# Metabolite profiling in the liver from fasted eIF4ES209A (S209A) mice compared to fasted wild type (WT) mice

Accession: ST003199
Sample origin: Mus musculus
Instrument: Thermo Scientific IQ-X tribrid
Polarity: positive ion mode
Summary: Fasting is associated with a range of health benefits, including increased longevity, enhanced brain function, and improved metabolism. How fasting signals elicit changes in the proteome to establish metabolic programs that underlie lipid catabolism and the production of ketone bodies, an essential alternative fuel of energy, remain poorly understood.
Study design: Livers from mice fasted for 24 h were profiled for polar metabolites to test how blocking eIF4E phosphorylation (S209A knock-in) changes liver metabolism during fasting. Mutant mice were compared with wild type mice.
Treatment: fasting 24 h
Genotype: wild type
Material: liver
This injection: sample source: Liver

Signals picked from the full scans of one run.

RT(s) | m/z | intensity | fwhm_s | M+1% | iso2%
788 | 146.092 | 3.8e4 | 60 | - | -
793 | 212.106 | 6.4e4 | 59 | - | -
793 | 904.089 | 6.3e4 | 6 | - | -
793 | 763.325 | 5.4e4 | 16 | - | -
793 | 809.935 | 4.1e4 | 14 | - | -
793 | 105.066 | 4.0e4 | 32 | - | -
796 | 88.076 | 2.2e5 | 73 | - | -
796 | 940.133 | 5.7e4 | 13 | - | -
796 | 870.568 | 5.1e4 | 13 | - | -
796 | 109.076 | 4.7e4 | 86 | - | -
796 | 903.858 | 4.5e4 | 11 | - | -
796 | 904.013 | 4.3e4 | 9 | - | -
796 | 758.335 | 3.9e4 | 21 | - | -
798 | 212.165 | 1.4e5 | 74 | 20 | -
798 | 100.112 | 1.1e5 | 71 | - | -
798 | 226.144 | 8.7e4 | 79 | - | -
798 | 279.159 | 7.3e4 | 38 | - | -
798 | 257.150 | 7.1e4 | 65 | - | -
798 | 870.494 | 6.4e4 | 24 | - | -
798 | 137.065 | 6.4e4 | 60 | - | -
798 | 421.174 | 6.0e4 | 19 | - | -
798 | 835.313 | 5.0e4 | 16 | - | -
799 | 95.060 | 3.9e5 | 65 | - | -
799 | 199.181 | 3.3e5 | 92 | - | -
799 | 112.087 | 3.1e5 | 51 | - | -
799 | 208.170 | 1.9e5 | 335 | 19 | -
799 | 864.260 | 8.4e4 | 6 | - | -
799 | 127.073 | 7.3e4 | 57 | - | -
799 | 839.476 | 5.9e4 | 11 | - | -
799 | 198.209 | 5.8e4 | 43 | - | -
799 | 186.124 | 4.6e4 | 81 | - | -
799 | 160.181 | 4.1e4 | 29 | - | -
801 | 146.165 | 2.4e5 | 30 | 8 | -
801 | 904.129 | 8.9e4 | 17 | - | -
801 | 97.040 | 6.1e4 | 81 | - | -
801 | 925.493 | 5.5e4 | 11 | - | -
801 | 810.493 | 4.9e4 | 17 | - | -
801 | 164.930 | 4.6e4 | 22 | - | -
801 | 810.054 | 4.5e4 | 17 | - | -
801 | 940.212 | 4.4e4 | 5 | - | -
801 | 131.118 | 4.0e4 | 67 | - | -
802 | 162.113 | 1.0e5 | 30 | - | -
804 | 234.918 | 8.9e4 | 11 | - | -
804 | 903.936 | 6.4e4 | 14 | - | -
804 | 290.885 | 5.5e4 | 13 | - | -
806 | 168.946 | 7.0e4 | 13 | - | -
806 | 274.911 | 6.6e4 | 10 | - | -
806 | 297.997 | 5.6e4 | 8 | - | -
807 | 296.000 | 1.5e5 | 8 | - | -
810 | 160.901 | 1.8e5 | 5 | - | -
812 | 140.878 | 4.4e4 | 8 | - | -
815 | 94.932 | 8.3e4 | 16 | - | -
815 | 176.865 | 4.1e4 | 8 | - | -
817 | 276.832 | 1.0e5 | 14 | - | -
818 | 314.788 | 4.7e5 | 13 | 2 | 34
818 | 234.840 | 1.5e5 | 14 | - | -
818 | 436.726 | 1.3e5 | 13 | - | -
818 | 398.771 | 1.2e5 | 14 | - | -
818 | 370.755 | 1.1e5 | 13 | - | -
818 | 180.872 | 1.1e5 | 16 | - | -
818 | 160.893 | 6.9e4 | 13 | - | -
818 | 372.753 | 5.3e4 | 11 | - | -
818 | 138.920 | 5.1e4 | 16 | - | -
818 | 438.725 | 5.1e4 | 11 | - | -
818 | 176.885 | 5.0e4 | 16 | - | -
818 | 492.693 | 4.5e4 | 9 | - | -
818 | 414.744 | 4.5e4 | 11 | - | -
818 | 560.663 | 4.4e4 | 11 | - | -
820 | 354.781 | 4.8e5 | 14 | 2 | 33
820 | 420.753 | 2.8e5 | 12 | - | -
820 | 542.690 | 1.4e5 | 12 | - | -
820 | 476.719 | 1.2e5 | 12 | - | -
820 | 422.751 | 1.0e5 | 12 | - | -
820 | 482.753 | 9.9e4 | 12 | - | -
820 | 260.858 | 8.4e4 | 16 | - | -
820 | 160.908 | 7.9e4 | 14 | - | -
820 | 558.664 | 7.6e4 | 13 | - | -
820 | 520.708 | 7.5e4 | 12 | - | -
820 | 544.689 | 7.4e4 | 12 | - | -
820 | 498.727 | 6.1e4 | 13 | - | -
820 | 478.717 | 4.7e4 | 12 | - | -
820 | 400.769 | 4.6e4 | 14 | - | -
820 | 626.673 | 4.5e4 | 12 | - | -
820 | 360.815 | 4.4e4 | 14 | - | -
820 | 544.753 | 4.1e4 | 12 | - | -
822 | 460.745 | 2.0e5 | 12 | - | -
822 | 382.797 | 1.9e5 | 14 | - | -
822 | 462.743 | 7.8e4 | 12 | - | -
822 | 164.898 | 6.2e4 | 14 | - | -
822 | 582.683 | 5.1e4 | 12 | - | -
822 | 144.933 | 4.6e4 | 21 | - | -
822 | 302.810 | 4.5e4 | 14 | - | -
822 | 606.753 | 4.1e4 | 12 | - | -
822 | 664.629 | 3.9e4 | 11 | - | -
822 | 642.647 | 3.8e4 | 12 | - | -
823 | 404.779 | 3.6e5 | 14 | 4 | 28
823 | 388.805 | 3.2e5 | 12 | - | -
823 | 444.771 | 2.1e5 | 12 | - | -
823 | 526.716 | 1.8e5 | 11 | - | -
823 | 428.797 | 1.6e5 | 11 | - | -
823 | 80.954 | 1.4e5 | 17 | - | -
823 | 510.743 | 1.4e5 | 12 | - | -
823 | 366.823 | 1.2e5 | 12 | - | -
823 | 466.779 | 9.4e4 | 12 | - | -
823 | 160.909 | 8.3e4 | 16 | - | -
823 | 504.735 | 7.9e4 | 12 | - | -
823 | 446.769 | 6.5e4 | 12 | - | -
823 | 566.709 | 6.4e4 | 11 | - | -
823 | 528.715 | 6.2e4 | 12 | - | -
823 | 488.761 | 5.9e4 | 12 | - | -
823 | 384.795 | 5.7e4 | 12 | - | -
823 | 450.805 | 5.2e4 | 12 | - | -
823 | 176.868 | 5.0e4 | 12 | - | -
823 | 632.681 | 4.4e4 | 9 | - | -
823 | 512.741 | 4.1e4 | 12 | - | -
823 | 648.655 | 4.0e4 | 12 | - | -
823 | 94.933 | 3.9e4 | 16 | - | -
823 | 256.861 | 3.9e4 | 14 | - | -
825 | 290.885 | 2.3e5 | 12 | - | -
825 | 168.946 | 2.1e5 | 12 | - | -
825 | 372.831 | 1.7e5 | 11 | - | -
825 | 240.887 | 1.3e5 | 14 | - | -
825 | 224.913 | 1.2e5 | 12 | - | -
825 | 234.918 | 9.6e4 | 12 | - | -
825 | 160.895 | 8.0e4 | 12 | - | -
825 | 494.769 | 7.1e4 | 11 | - | -
825 | 390.803 | 6.8e4 | 12 | - | -
825 | 412.823 | 6.4e4 | 11 | - | -
825 | 350.849 | 5.8e4 | 12 | - | -
825 | 144.934 | 5.5e4 | 14 | - | -
825 | 356.857 | 4.6e4 | 12 | - | -
825 | 550.735 | 4.4e4 | 11 | - | -
825 | 528.779 | 3.8e4 | 14 | - | -
839 | 996.916 | 5.1e4 | 5 | - | -
841 | 863.859 | 7.2e4 | 17 | - | -
841 | 863.792 | 5.8e4 | 17 | - | -
842 | 118.086 | 1.9e5 | 246 | - | -
842 | 162.112 | 9.4e4 | 24 | - | -
844 | 158.096 | 5.8e4 | 251 | - | -
845 | 230.140 | 1.4e5 | 206 | - | -
845 | 863.927 | 7.1e4 | 17 | - | -
845 | 166.098 | 5.3e4 | 228 | - | -
845 | 864.260 | 4.8e4 | 22 | - | -
845 | 763.401 | 4.8e4 | 14 | - | -
845 | 940.012 | 4.7e4 | 14 | - | -
845 | 200.184 | 4.7e4 | 248 | - | -
845 | 312.193 | 4.0e4 | 158 | - | -
847 | 763.325 | 5.3e4 | 22 | - | -
848 | 864.061 | 7.8e4 | 38 | - | -
848 | 864.327 | 5.3e4 | 11 | - | -
848 | 826.684 | 4.4e4 | 27 | - | -
850 | 101.071 | 1.1e5 | 248 | - | -
850 | 421.174 | 7.5e4 | 129 | - | -
850 | 212.105 | 6.4e4 | 6 | - | -
850 | 185.627 | 6.4e4 | 154 | - | -
850 | 864.194 | 6.3e4 | 44 | - | -
850 | 763.479 | 5.5e4 | 24 | - | -
852 | 89.107 | 1.1e5 | 34 | - | -
852 | 863.994 | 9.0e4 | 25 | - | -
852 | 84.081 | 8.4e4 | 111 | - | -
852 | 206.140 | 6.7e4 | 185 | - | -
852 | 925.707 | 6.7e4 | 27 | - | -
852 | 189.114 | 4.7e4 | 155 | - | -
852 | 940.135 | 4.5e4 | 9 | - | -
852 | 925.492 | 4.3e4 | 28 | 77 | -
853 | 207.124 | 1.4e5 | 184 | - | -
853 | 121.966 | 1.4e5 | 218 | - | -
853 | 145.986 | 4.6e4 | 210 | - | -
855 | 864.127 | 8.3e4 | 31 | - | -
855 | 252.048 | 8.3e4 | 243 | - | -
856 | 165.114 | 1.5e5 | 232 | - | -
856 | 72.081 | 9.5e4 | 190 | - | -
856 | 901.838 | 5.1e4 | 11 | - | -
856 | 115.087 | 3.9e4 | 248 | - | -
858 | 203.223 | 5.7e4 | 226 | - | -
858 | 870.602 | 4.7e4 | 27 | - | -
859 | 925.851 | 7.5e4 | 25 | - | -
859 | 903.818 | 4.6e4 | 28 | - | -
859 | 925.922 | 4.1e4 | 28 | - | -
861 | 925.564 | 6.6e4 | 35 | - | -
861 | 826.852 | 5.4e4 | 60 | - | -
861 | 940.050 | 3.9e4 | 11 | - | -
863 | 146.980 | 4.6e5 | 235 | 5 | -
863 | 125.071 | 1.2e5 | 250 | - | -
863 | 81.045 | 1.1e5 | 250 | - | -
863 | 103.956 | 6.7e4 | 192 | - | -
863 | 257.933 | 5.0e4 | 107 | - | -
863 | 348.071 | 4.8e4 | 55 | - | -
864 | 123.964 | 7.2e4 | 166 | - | -
864 | 212.106 | 5.8e4 | 17 | - | -
864 | 925.778 | 5.6e4 | 16 | - | -
864 | 902.112 | 5.5e4 | 11 | - | -
867 | 146.081 | 1.1e5 | 248 | - | -
867 | 925.635 | 8.5e4 | 39 | - | -
867 | 235.913 | 6.7e4 | 169 | - | -
867 | 708.874 | 5.7e4 | 19 | - | -
867 | 826.936 | 5.5e4 | 36 | - | -
867 | 827.018 | 4.1e4 | 14 | - | -
869 | 198.209 | 6.3e4 | 210 | - | -
869 | 232.041 | 5.1e4 | 53 | - | -
870 | 269.108 | 5.5e4 | 246 | - | -
872 | 160.097 | 8.8e4 | 248 | - | -
872 | 763.248 | 4.7e4 | 66 | - | -
872 | 839.620 | 4.4e4 | 13 | - | -
875 | 160.181 | 5.1e4 | 207 | - | -
875 | 168.066 | 4.2e4 | 248 | - | -
877 | 146.165 | 3.3e5 | 248 | 9 | -
877 | 88.112 | 7.9e4 | 248 | - | -
877 | 162.076 | 7.0e4 | 246 | - | -
877 | 156.077 | 6.6e4 | 201 | - | -
877 | 979.095 | 5.0e4 | 13 | - | -
878 | 74.096 | 3.5e5 | 250 | - | -
878 | 116.071 | 1.2e5 | 245 | - | -
878 | 102.128 | 8.8e4 | 250 | - | -
878 | 130.086 | 6.6e4 | 245 | - | -
878 | 117.066 | 4.8e4 | 248 | - | -
884 | 198.124 | 1.1e5 | 243 | - | -
886 | 98.071 | 6.4e4 | 201 | - | -
888 | 110.071 | 4.2e4 | 231 | - | -
889 | 271.144 | 4.2e5 | 20 | 9 | -
889 | 253.133 | 4.5e4 | 17 | - | -
892 | 925.563 | 4.2e4 | 11 | - | -
894 | 233.915 | 7.6e4 | 157 | - | -
894 | 870.417 | 4.6e4 | 11 | - | -
895 | 202.180 | 1.7e5 | 248 | - | -
897 | 902.110 | 4.9e4 | 13 | - | -
899 | 279.093 | 8.3e4 | 245 | - | -
899 | 763.556 | 4.2e4 | 20 | - | -
900 | 143.082 | 4.5e4 | 246 | - | -
902 | 124.059 | 1.1e5 | 246 | - | -
905 | 212.207 | 6.3e4 | 116 | 33 | -
906 | 147.076 | 9.3e4 | 243 | - | -
906 | 102.055 | 5.4e4 | 245 | - | -
906 | 130.050 | 4.8e4 | 243 | - | -
910 | 142.948 | 4.7e4 | 227 | - | -
911 | 371.316 | 2.5e5 | 243 | - | -
911 | 100.112 | 1.3e5 | 246 | - | -
913 | 212.086 | 5.6e4 | 19 | - | -
913 | 979.260 | 3.9e4 | 19 | - | -
916 | 139.050 | 4.3e4 | 245 | - | -
917 | 128.071 | 1.7e5 | 246 | - | -
917 | 74.060 | 1.3e5 | 245 | - | -
917 | 187.126 | 9.6e4 | 248 | - | -
919 | 308.091 | 7.6e4 | 245 | - | -
919 | 863.993 | 4.1e4 | 19 | - | -
922 | 97.040 | 6.4e4 | 245 | - | -
924 | 228.232 | 6.2e4 | 246 | - | -
927 | 114.066 | 1.8e5 | 246 | - | -
927 | 250.119 | 1.5e5 | 223 | - | -
927 | 105.074 | 5.8e4 | 243 | - | -
928 | 97.076 | 3.9e4 | 246 | - | -
931 | 169.097 | 4.7e4 | 248 | - | -
935 | 99.055 | 1.3e5 | 246 | - | -
935 | 383.218 | 1.2e5 | 238 | - | -
935 | 114.091 | 6.6e4 | 245 | - | -
935 | 170.118 | 4.2e4 | 243 | - | -
935 | 708.946 | 4.2e4 | 23 | - | -
936 | 194.118 | 6.6e4 | 243 | - | -
936 | 288.254 | 5.9e4 | 232 | - | -
938 | 228.196 | 4.8e4 | 227 | - | -
939 | 83.060 | 7.6e4 | 250 | - | -
941 | 208.170 | 2.0e5 | 250 | - | -
941 | 247.094 | 2.0e5 | 232 | - | -
941 | 169.134 | 1.7e5 | 248 | - | -
941 | 212.165 | 1.6e5 | 243 | 16 | -
941 | 166.086 | 7.6e4 | 243 | - | -
941 | 308.186 | 4.5e4 | 243 | - | -
941 | 332.186 | 4.4e4 | 241 | - | -
941 | 242.175 | 4.4e4 | 213 | - | -
946 | 212.086 | 7.9e4 | 22 | - | -
947 | 127.087 | 4.6e4 | 245 | - | -
952 | 145.134 | 4.8e4 | 245 | - | -
953 | 310.202 | 1.3e5 | 241 | - | -
953 | 212.106 | 1.1e5 | 34 | - | -
953 | 111.092 | 8.7e4 | 248 | - | -
953 | 227.184 | 5.5e4 | 241 | - | -
955 | 112.087 | 3.5e5 | 248 | - | -
955 | 104.107 | 2.6e5 | 245 | - | -
955 | 88.076 | 2.3e5 | 218 | - | -
955 | 194.154 | 1.7e5 | 241 | - | -
955 | 111.055 | 1.2e5 | 246 | - | -
955 | 127.073 | 9.7e4 | 245 | - | -
955 | 132.102 | 9.2e4 | 250 | - | -
955 | 137.065 | 7.3e4 | 245 | - | -
955 | 224.128 | 4.7e4 | 246 | - | -
955 | 122.060 | 4.5e4 | 250 | - | -
955 | 763.325 | 4.4e4 | 39 | - | -
955 | 902.018 | 3.9e4 | 24 | - | -
957 | 226.144 | 9.3e4 | 245 | 17 | -
958 | 826.768 | 3.8e4 | 31 | - | -
960 | 226.180 | 3.8e5 | 243 | - | -
960 | 199.181 | 3.6e5 | 250 | - | -
960 | 400.245 | 1.1e5 | 238 | - | -
960 | 90.055 | 1.1e5 | 245 | - | -
960 | 172.153 | 8.5e4 | 248 | - | -
960 | 127.050 | 7.1e4 | 245 | - | -
960 | 763.248 | 5.8e4 | 13 | - | -
960 | 200.128 | 5.3e4 | 243 | - | -
960 | 126.066 | 4.8e4 | 243 | - | -
961 | 95.060 | 4.5e5 | 248 | - | -
961 | 120.066 | 7.3e4 | 243 | - | -
961 | 109.076 | 5.5e4 | 248 | - | -
961 | 244.191 | 4.6e4 | 195 | - | -
961 | 193.134 | 4.4e4 | 240 | - | -
969 | 212.086 | 7.0e4 | 17 | - | -
969 | 309.218 | 4.0e4 | 243 | - | -
969 | 106.086 | 3.9e4 | 245 | - | -
971 | 252.144 | 1.9e5 | 246 | - | -
971 | 112.051 | 1.5e5 | 238 | - | -
971 | 86.060 | 1.3e5 | 245 | - | -
975 | 709.017 | 4.7e4 | 8 | - | -
975 | 86.096 | 4.2e4 | 250 | - | -
977 | 268.104 | 5.0e5 | 248 | - | -
977 | 372.320 | 6.6e4 | 243 | - | -
978 | 113.071 | 7.9e4 | 248 | - | -
982 | 131.118 | 4.6e4 | 246 | - | -
983 | 129.066 | 8.6e4 | 246 | - | -
983 | 158.154 | 6.4e4 | 250 | - | -
993 | 110.060 | 4.4e4 | 243 | - | -
994 | 76.076 | 4.5e4 | 243 | - | -
999 | 212.083 | 7.0e4 | 119 | - | -
999 | 405.200 | 5.1e4 | 193 | - | -
1004 | 146.092 | 4.2e4 | 245 | - | -
1011 | 159.113 | 3.8e4 | 243 | - | -
1021 | 163.133 | 9.1e4 | 245 | - | -
1024 | 826.768 | 4.0e4 | 13 | - | -
1029 | 125.038 | 4.0e4 | 241 | - | -
1032 | 126.055 | 8.2e4 | 246 | - | -
1032 | 144.066 | 4.9e4 | 243 | - | -
1033 | 96.044 | 7.9e4 | 245 | - | -
1033 | 155.154 | 6.4e4 | 248 | - | -
1035 | 100.076 | 6.2e4 | 246 | - | -
1037 | 257.150 | 9.8e4 | 237 | - | -
1038 | 128.082 | 5.3e4 | 243 | - | -
1038 | 117.102 | 4.0e4 | 246 | - | -
1040 | 139.018 | 5.6e4 | 241 | - | -
1044 | 100.039 | 4.0e4 | 240 | - | -
1054 | 187.108 | 5.8e4 | 243 | - | -
1054 | 114.055 | 4.8e4 | 243 | - | -
1057 | 190.108 | 1.4e5 | 240 | 13 | -
1059 | 235.081 | 1.0e5 | 158 | - | -
1062 | 212.111 | 3.9e4 | 168 | - | -
1063 | 186.124 | 6.4e4 | 246 | - | -
1066 | 212.107 | 1.1e5 | 42 | - | -
1066 | 333.169 | 9.6e4 | 169 | - | -
1066 | 313.176 | 7.2e4 | 240 | - | -
1073 | 88.076 | 2.1e5 | 28 | - | -
1073 | 365.208 | 1.2e5 | 237 | 23 | -
1073 | 236.073 | 6.7e4 | 160 | - | -
1073 | 100.024 | 6.5e4 | 240 | - | -
1073 | 84.044 | 5.1e4 | 245 | - | -
1073 | 240.143 | 5.0e4 | 190 | - | -
1074 | 123.040 | 2.2e5 | 241 | 12 | -
1074 | 212.106 | 1.5e5 | 74 | - | -
1074 | 195.088 | 5.2e4 | 151 | - | -
1074 | 174.128 | 4.7e4 | 248 | - | -
1077 | 279.159 | 1.3e5 | 243 | - | -
1077 | 212.086 | 1.2e5 | 64 | - | -
